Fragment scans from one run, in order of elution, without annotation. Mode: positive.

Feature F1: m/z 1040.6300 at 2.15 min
> 492.3401=52
> 510.3567=999
> 553.2587=209
> 765.5428=74
> 1040.6233=184

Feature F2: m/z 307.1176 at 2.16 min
> 69.0336=82
> 81.0385=43
> 83.0509=108
> 105.0669=97
> 107.0841=68
> 111.0438=177
> 123.1189=53
> 127.0443=67
> 133.0636=999
> 135.0779=83
> 149.0235=58
> 151.0769=44
> 163.0422=30
> 173.0412=31
> 243.1022=46
> 271.2299=78
> 307.1178=899

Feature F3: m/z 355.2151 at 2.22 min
> 295.1948=999
> 313.2057=358
> 331.2162=50
> 355.2161=55

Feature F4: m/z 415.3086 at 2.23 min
> 119.0851=41
> 295.1950=999
> 313.2057=348
> 331.2173=41
> 355.2166=117
> 355.2526=58

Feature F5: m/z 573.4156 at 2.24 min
> 184.0769=13
> 256.9649=14
> 261.0413=9
> 279.0530=9
> 453.1844=265
> 455.1399=10
> 457.1393=18
> 471.1954=101
> 471.2297=8
> 513.1124=12
> 513.2053=28
> 513.2396=14
> 532.1710=61
> 546.3605=9
> 573.4180=999

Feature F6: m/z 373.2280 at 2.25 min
> 121.1118=41
> 235.1473=173
> 244.8888=44
> 283.2617=124
> 284.2663=820
> 295.1925=999
> 313.2047=598
> 320.2993=134
> 356.2859=142
> 356.3242=71
> 373.2240=598

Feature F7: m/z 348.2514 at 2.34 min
> 85.0667=13
> 98.9812=14
> 139.1096=12
> 149.0231=77
> 176.9885=23
> 220.1235=103
> 223.1452=32
> 228.0589=18
> 235.1473=220
> 252.9917=28
> 276.8949=29
> 313.2622=19
> 313.2822=19
> 331.0008=58
> 331.1465=192
> 331.2755=32
> 332.9408=19
> 348.2517=999

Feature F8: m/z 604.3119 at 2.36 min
> 146.9808=51
> 321.2103=148
> 322.2136=117
> 339.2221=38
> 340.2224=39
> 341.3054=64
> 487.2795=398
> 546.3536=896
> 589.4294=92
> 604.3132=999

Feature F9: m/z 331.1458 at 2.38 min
> 98.9845=42
> 119.0838=53
> 131.0846=37
> 147.0816=58
> 193.1025=41
> 205.1016=112
> 206.0965=39
> 207.1178=39
> 220.1240=999
> 223.1476=98
> 225.0662=43
> 233.1318=55
> 234.1403=50
> 235.1478=872
> 236.1192=175
> 237.1637=48
> 251.1415=154
> 331.1456=914

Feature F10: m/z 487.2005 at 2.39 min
> 119.0835=6
> 146.9808=24
> 219.0539=88
> 275.1404=9
> 307.2258=13
> 325.2418=42
> 341.3063=41
> 353.1262=41
> 367.2539=42
> 367.2880=23
> 405.2095=10
> 427.2085=27
> 443.2544=9
> 487.2013=999

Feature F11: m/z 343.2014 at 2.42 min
> 55.0621=31
> 81.0712=19
> 98.9836=31
> 105.0341=17
> 135.1130=16
> 149.1385=25
> 163.0747=129
> 163.0832=18
> 252.2379=33
> 265.2540=33
> 283.2615=93
> 301.1425=42
> 302.1431=154
> 325.2101=25
> 326.2736=37
> 326.2812=62
> 327.0758=50
> 343.2006=999

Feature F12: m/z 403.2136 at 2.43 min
> 284.2671=67
> 321.2097=917
> 339.2215=328
> 343.1991=78
> 362.2402=66
> 403.2143=999

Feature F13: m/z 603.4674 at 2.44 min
> 321.2099=999
> 339.2201=243
> 501.3816=61
> 546.3531=47
> 603.4653=712

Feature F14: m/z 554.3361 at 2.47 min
> 104.1072=163
> 162.9473=27
> 184.0718=34
> 203.0071=105
> 204.0107=20
> 206.0551=18
> 251.0557=19
> 262.0825=91
> 447.2190=35
> 487.2791=25
> 498.3502=71
> 502.7798=35
> 503.2841=22
> 507.2973=33
> 524.7932=52
> 537.1914=36
> 552.5533=53
> 554.3357=999

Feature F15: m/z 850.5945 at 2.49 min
> 465.2364=170
> 487.2803=148
> 546.3552=681
> 568.3353=78
> 850.5929=999

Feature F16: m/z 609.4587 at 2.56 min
> 71.0752=8
> 86.0968=156
> 104.1062=8
> 198.0884=8
> 327.2278=120
> 524.3733=5
> 538.3865=60
> 609.4627=999

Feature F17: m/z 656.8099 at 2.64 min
> 525.1818=82
> 527.1862=55
> 528.1901=50
> 581.2437=335
> 582.2467=93
> 583.2491=227
> 584.2531=294
> 637.3067=958
> 638.3100=244
> 639.3126=286
> 640.3149=999
> 648.2969=35
> 654.3314=123
> 656.8088=173

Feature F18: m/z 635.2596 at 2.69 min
> 104.1089=70
> 184.0787=154
> 337.0209=710
> 393.0771=376
> 429.2142=189
> 469.1142=197
> 525.1681=261
> 525.1815=261
> 539.1467=211
> 553.2521=999
> 581.2445=786
> 605.8325=168
> 618.4271=170
> 633.2928=114

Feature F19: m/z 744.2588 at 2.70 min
> 643.3129=22
> 659.2863=626
> 662.2975=30
> 700.2823=135
> 727.3500=22
> 744.2651=999

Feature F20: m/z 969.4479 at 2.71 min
> 642.3203=17
> 643.3116=161
> 644.3165=27
> 651.3023=130
> 651.8048=57
> 659.2874=534
> 660.2905=119
> 661.3262=93
> 969.4510=999

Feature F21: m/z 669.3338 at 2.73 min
> 181.0252=22
> 245.0939=6
> 283.1093=9
> 313.1174=26
> 369.1813=100
> 557.2086=61
> 582.2448=8
> 609.2662=8
> 613.2666=186
> 638.3141=23
> 659.2891=197
> 662.2936=15
> 669.3326=999

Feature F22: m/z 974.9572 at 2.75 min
> 581.2443=136
> 637.3062=999
> 638.3104=193
> 654.3315=172
> 655.3386=32
> 659.2882=745
> 660.2921=128
> 966.4485=34
> 966.9500=32
> 974.9598=602

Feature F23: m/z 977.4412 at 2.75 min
> 659.2878=999
> 659.7878=30
> 660.2906=174
> 977.4382=636

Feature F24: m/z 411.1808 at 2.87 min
> 133.0642=999
> 135.0796=76
> 243.1032=43
> 261.1115=60
> 279.0611=31
> 310.2061=33
> 347.2912=87
> 351.2944=35
> 379.2827=36
> 379.3171=99
> 411.1797=727

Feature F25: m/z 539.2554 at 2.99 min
> 104.1068=16
> 107.0488=39
> 131.0487=22
> 131.0852=51
> 141.0676=23
> 144.0560=18
> 159.0798=365
> 175.0146=73
> 184.0723=114
> 185.0777=24
> 231.0783=76
> 253.1226=26
> 356.3230=18
> 479.2024=31
> 483.1953=120
> 497.2115=25
> 521.3824=50
> 539.2556=999

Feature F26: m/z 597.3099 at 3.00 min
> 59.0627=165
> 403.2131=52
> 455.1383=258
> 473.1692=19
> 491.3067=13
> 537.2799=104
> 595.4174=14
> 597.3087=999

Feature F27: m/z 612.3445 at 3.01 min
> 74.0985=157
> 88.1103=25
> 371.2303=52
> 457.0081=58
> 487.0639=60
> 612.3492=999

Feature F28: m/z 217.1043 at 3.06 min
> 54.9872=15
> 55.0563=15
> 83.0495=38
> 98.9751=205
> 129.0568=24
> 157.0136=104
> 217.1035=999

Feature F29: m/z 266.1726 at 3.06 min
> 115.0774=20
> 123.0424=20
> 149.0223=400
> 150.0257=471
> 150.0387=84
> 164.9547=47
> 206.0799=52
> 224.0958=27
> 249.1676=14
> 251.1408=43
> 266.1717=999

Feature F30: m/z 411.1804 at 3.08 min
> 111.0423=37
> 133.0639=999
> 135.1171=31
> 213.0898=115
> 217.1843=52
> 277.1110=102
> 329.2428=718
> 333.2923=112
> 337.2642=64
> 351.1845=49
> 351.3190=74
> 361.3106=83
> 379.3403=68
> 393.2800=139
> 411.1808=810

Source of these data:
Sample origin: Ovis aries
Dose: low
Material: plasma
Treatment: gestational BPA
Title: Metabolomics Workbench ST000686 - GNPS - Lipodomics and Gestational bisphenol A (BPA) exposure
